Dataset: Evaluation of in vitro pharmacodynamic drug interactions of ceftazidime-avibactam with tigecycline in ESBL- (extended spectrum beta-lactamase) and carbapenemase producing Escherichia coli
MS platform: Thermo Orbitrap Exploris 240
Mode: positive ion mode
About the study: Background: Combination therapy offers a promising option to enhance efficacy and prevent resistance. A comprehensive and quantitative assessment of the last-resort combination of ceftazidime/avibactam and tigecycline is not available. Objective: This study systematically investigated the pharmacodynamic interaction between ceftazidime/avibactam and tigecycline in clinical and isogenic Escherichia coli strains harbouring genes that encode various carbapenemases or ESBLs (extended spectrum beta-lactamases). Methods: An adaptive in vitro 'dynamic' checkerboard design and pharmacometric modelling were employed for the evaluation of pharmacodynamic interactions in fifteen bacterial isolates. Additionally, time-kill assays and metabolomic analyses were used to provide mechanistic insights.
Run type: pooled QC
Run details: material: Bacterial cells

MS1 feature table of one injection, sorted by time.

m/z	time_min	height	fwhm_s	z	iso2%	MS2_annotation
489.2373	6.13	9.2e6	19	1	3	C21H37N4O7S+
348.2029	6.16	7.8e6	13	1	-	C17H26N5O3+
116.0705	6.18	2.2e7	6	-	-
86.0963	6.18	1.8e7	6	-	-	C5H12N+
203.1390	6.19	1.0e8	10	1	1
374.2286	6.24	1.7e7	6	1	2
86.0964	6.26	1.8e7	21	-	-	C5H12N+
226.1550	6.27	6.2e7	11	1	1	C11H20N3O2+
233.1495	6.27	2.8e7	7	-	-
118.0862	6.27	1.1e7	6	-	-
115.0865	6.30	8.0e6	4	-	-	C5H11N2O+
295.1763	6.32	1.2e7	20	1	-	C14H23N4O3+
237.1233	6.35	8.1e7	6	1	-	C12H17N2O3+
166.0862	6.35	2.1e7	15	-	-
279.1338	6.35	1.5e7	18	1	1	tyrosyl-proline, C14H18N2O4 [M+H]+
286.2125	6.35	1.1e7	8	1	-	C14H28N3O3+
233.1495	6.36	1.8e8	6	-	-	C10H21N2O4+
360.2128	6.36	1.1e8	7	1	1
342.2023	6.36	8.1e6	7	1	-	C16H28N3O5+
118.0861	6.39	2.9e7	7	-	-
233.1495	6.42	2.7e8	7	1	1	C10H21N2O4+
72.0807	6.42	2.4e7	8	-	-
146.0924	6.42	1.3e7	6	1	-	4-guanidinobutanoic acid, C5H11N3O2 [M+H]+
115.0865	6.47	4.5e7	6	1	-	C5H11N2O+
118.0861	6.50	8.5e7	3	-	-
72.0807	6.50	7.1e7	4	-	-
203.1389	6.50	4.8e7	5	1	-	C9H19N2O3+
118.0861	6.53	1.6e8	6	-	-
132.1019	6.53	2.6e7	8	-	-	C6H14NO2+
72.0807	6.55	8.8e7	4	-	-
267.1339	6.55	2.6e7	7	1	-	H-Thr-Phe-OH, C13H18N2O4 [M+H]+
394.1973	6.55	1.3e7	6	1	3	C19H28N3O6+
440.2503	6.55	1.2e7	7	1	3	C20H34N5O6+
101.0597	6.58	2.7e7	3	-	-	C5H9O2+
118.0861	6.61	3.8e8	3	1	-
72.0807	6.61	1.4e8	6	1	-
116.0706	6.63	5.5e7	23	-	-
100.0757	6.63	2.6e7	6	1	-
118.0862	6.64	4.2e8	10	1	-
72.0807	6.64	1.7e8	4	1	-
101.0597	6.64	5.2e7	5	1	-	C5H9O2+
304.1867	6.64	2.4e7	6	1	-	C13H26N3O5+
295.1765	6.66	1.4e7	7	1	-	C14H23N4O3+
72.0807	6.67	2.0e8	6	1	-
358.1973	6.67	2.5e7	5	1	-
70.0651	6.67	1.8e7	3	-	-
72.0807	6.72	2.1e8	6	1	-
70.0651	6.72	7.5e7	4	1	1
116.0706	6.75	6.7e8	3	1	-
116.0705	6.78	1.1e9	3	1	-
116.0705	6.80	1.2e9	4	-	-
70.0650	6.81	1.8e8	6	1	-
497.2716	6.81	2.0e7	9	-	-
70.0650	6.86	1.9e8	6	1	-
116.0684	6.86	2.0e7	9	1	30
343.1975	6.87	2.0e7	7	1	-	C15H27N4O5+
158.0923	6.87	9.7e6	4	-	-	C6H12N3O2+
116.0704	6.89	1.5e9	7	1	-
360.2127	6.89	2.1e8	5	1	2
70.0650	6.89	2.1e8	4	1	-
281.1494	6.89	6.1e7	6	1	1	Val-Tyr, C14H20N2O4 [M+H]+
719.4178	6.89	1.8e7	4	1	8	C32H59N6O12+
382.1948	6.89	1.3e7	6	1	-	C16H29N3NaO6+
121.0872	6.89	8.6e6	15	-	-
424.2077	6.89	8.4e6	5	1	-
116.0705	6.93	1.4e9	5	1	-
358.1972	6.93	1.3e8	5	1	1
158.0923	6.93	1.6e7	7	1	-	C6H12N3O2+
233.1495	6.98	2.6e7	6	1	-
70.0650	7.01	8.7e7	7	-	-
86.0963	7.01	1.3e7	20	-	-	C5H12N+
162.1124	7.03	1.1e8	5	1	1	C7H16NO3+
387.2237	7.03	9.2e6	16	1	-	C17H31N4O6+
189.1233	7.04	2.9e7	10	-	-
223.1076	7.04	1.2e7	5	1	-	C11H15N2O3+
228.1454	7.07	3.5e7	7	1	-	C9H18N5O2+
118.0861	7.07	2.7e7	4	-	-
72.0807	7.07	1.7e7	6	-	-
424.2077	7.09	1.5e7	6	1	2
213.1233	7.10	3.3e7	11	-	-	C10H17N2O3+
72.0807	7.12	1.7e7	13	-	-
122.0810	7.12	1.3e7	32	-	-
221.0954	7.13	1.6e7	6	1	4	C8H17N2O3S+
116.0705	7.15	2.1e8	4	-	-
132.1018	7.15	2.5e7	37	-	-
300.2029	7.15	8.9e6	6	1	-	C13H26N5O3+
150.0582	7.15	8.7e6	12	-	-
213.1233	7.17	4.2e7	7	-	-	C10H17N2O3+
118.0861	7.18	2.8e7	5	-	-
441.2342	7.18	2.2e7	8	1	4	C20H33N4O7+
320.1715	7.20	6.8e7	6	1	1	C15H22N5O3+
219.1339	7.21	1.5e8	4	1	1	Serylleucine, C9H18N2O4 [M+H]+
279.1337	7.23	3.9e8	6	1	1
233.1495	7.23	3.8e7	4	1	-
344.1815	7.23	1.1e7	6	1	-
116.0706	7.26	1.3e8	5	-	-
116.0705	7.29	1.3e8	7	-	-
192.0866	7.29	1.0e7	8	1	-	C7H14NO5+
189.1233	7.31	1.9e8	6	1	1
86.0963	7.31	4.1e7	6	1	-	C5H12N+
190.1267	7.31	1.6e7	6	1	-
166.0862	7.31	9.5e6	6	-	-
173.1284	7.31	8.7e6	10	1	-	C8H17N2O2+
382.2447	7.32	6.8e7	6	1	2
414.2346	7.32	5.7e7	5	1	3
436.2165	7.32	1.5e7	6	1	2
239.1138	7.34	2.6e7	6	1	5	C10H15N4O3+
72.0807	7.34	1.2e7	6	-	-
150.0582	7.35	1.2e7	20	-	-
221.0953	7.37	5.1e7	6	1	3
243.1338	7.38	7.6e7	6	1	1	C11H19N2O4+
261.1443	7.38	5.5e7	6	1	1	C11H21N2O5+
253.1182	7.38	2.4e7	7	1	-	C12H17N2O4+
213.1233	7.40	4.5e7	11	-	-	C10H17N2O3+
382.1971	7.40	1.4e7	6	1	2	C18H28N3O6+
300.2028	7.40	1.2e7	5	1	4	C13H26N5O3+
116.0705	7.43	1.0e8	5	-	-
122.0810	7.43	1.2e7	5	-	-
86.0963	7.43	1.1e7	7	-	-	C5H12N+
290.1708	7.44	1.7e7	6	1	-
270.1558	7.46	7.2e7	5	1	-	C11H20N5O3+
328.1266	7.46	4.5e7	4	1	6	C12H23KN3O5+
72.0806	7.46	1.5e7	7	-	-
469.2554	7.46	1.3e7	5	1	-
292.1652	7.47	6.9e7	5	1	1	C15H22N3O3+
200.1392	7.47	4.6e7	6	1	-	C9H18N3O2+
257.0897	7.47	1.0e7	5	1	6
551.1277	7.49	1.1e7	3	1	20
116.0705	7.52	9.5e7	7	-	-
165.0545	7.52	1.7e7	11	1	-
182.0810	7.54	7.0e7	12	1	1	C9H12NO3+
295.1286	7.54	1.5e7	5	1	-
344.1814	7.55	2.1e7	5	1	1
382.1971	7.55	1.1e7	6	1	3	C18H28N3O6+
257.9928	7.55	9.8e6	6	1	13
116.0705	7.58	6.8e7	4	-	-
118.0862	7.58	1.2e7	6	-	-
86.0963	7.61	1.0e7	4	-	-
72.0807	7.61	8.2e6	14	-	-
435.2712	7.61	7.9e6	6	1	2
189.1232	7.66	2.4e7	7	1	1
86.0963	7.66	1.1e7	7	-	-
279.1336	7.69	1.4e7	7	1	-
118.0861	7.69	1.3e7	10	-	-
251.1058	7.72	6.8e7	5	1	4	C9H19N2O4S+
214.1297	7.74	3.2e7	3	1	1	C8H16N5O2+
382.1971	7.74	7.9e6	6	1	2	C18H28N3O6+
214.1297	7.77	6.6e7	4	1	-	C8H16N5O2+
219.1338	7.77	5.2e7	7	1	1
132.1018	7.77	1.8e7	12	-	-
116.0705	7.78	7.2e7	6	1	-
118.0861	7.78	1.2e7	9	-	-
258.1559	7.80	6.2e7	5	1	-	C10H20N5O3+
221.0953	7.80	1.1e7	5	1	4
122.0810	7.84	1.4e7	12	-	-
414.2346	7.84	1.0e7	7	1	2
270.1559	7.86	4.7e7	5	1	1	C11H20N5O3+
213.1233	7.86	1.6e7	15	-	-	C10H17N2O3+
401.2869	7.89	2.2e7	10	1	2	C18H37N6O4+
360.2127	7.91	3.5e7	6	1	2
116.0705	7.92	5.8e7	6	-	-
189.1233	7.92	2.4e7	6	1	-
118.0861	7.92	1.1e7	8	-	-
251.1059	7.94	3.2e7	6	1	4	C9H19N2O4S+
122.0810	7.98	1.4e7	7	-	-
373.2807	7.98	1.3e7	7	1	2
295.1286	7.98	1.0e7	5	1	-
187.1075	8.01	4.7e8	4	1	1
116.0704	8.01	5.6e7	4	-	-
188.1108	8.01	4.2e7	4	1	-
358.1970	8.01	2.0e7	7	1	2
116.0705	8.04	3.5e7	4	-	-
219.1337	8.07	4.5e7	7	1	1
192.0865	8.14	1.5e7	8	1	1	C7H14NO5+
243.1338	8.17	9.1e6	9	1	2	C11H19N2O4+
261.1443	8.18	1.9e7	16	-	-
189.1232	8.18	1.6e7	5	1	-
279.1371	8.18	1.0e7	6	1	5	C11H23N2O4S+
186.1236	8.18	9.7e6	5	1	-	C8H16N3O2+
269.1607	8.18	9.0e6	6	1	3
226.9513	8.26	8.4e7	8	1	1
158.9639	8.26	2.3e7	8	1	1
430.9134	8.26	2.3e7	7	1	2
362.9261	8.26	1.6e7	7	1	2
498.9007	8.26	1.3e7	7	1	3
420.8847	8.26	1.1e7	8	1	32
566.8879	8.26	1.0e7	7	1	3
488.8719	8.26	8.9e6	8	1	34
116.0704	8.27	1.9e7	9	-	-
90.9765	8.30	3.2e7	7	1	1
216.9225	8.34	2.6e7	12	-	-
218.9196	8.34	8.4e6	12	1	-
82.9447	8.37	7.8e6	8	-	-
80.9477	8.38	2.3e7	6	-	-
122.0810	8.40	8.8e6	11	-	-
116.0705	8.41	2.8e7	8	-	-
116.0704	8.49	3.5e7	4	-	-
116.0705	8.52	3.9e7	7	-	-
357.2130	8.54	9.5e6	6	1	2	C16H29N4O5+
219.1338	8.54	8.5e6	7	-	-	C9H19N2O4+
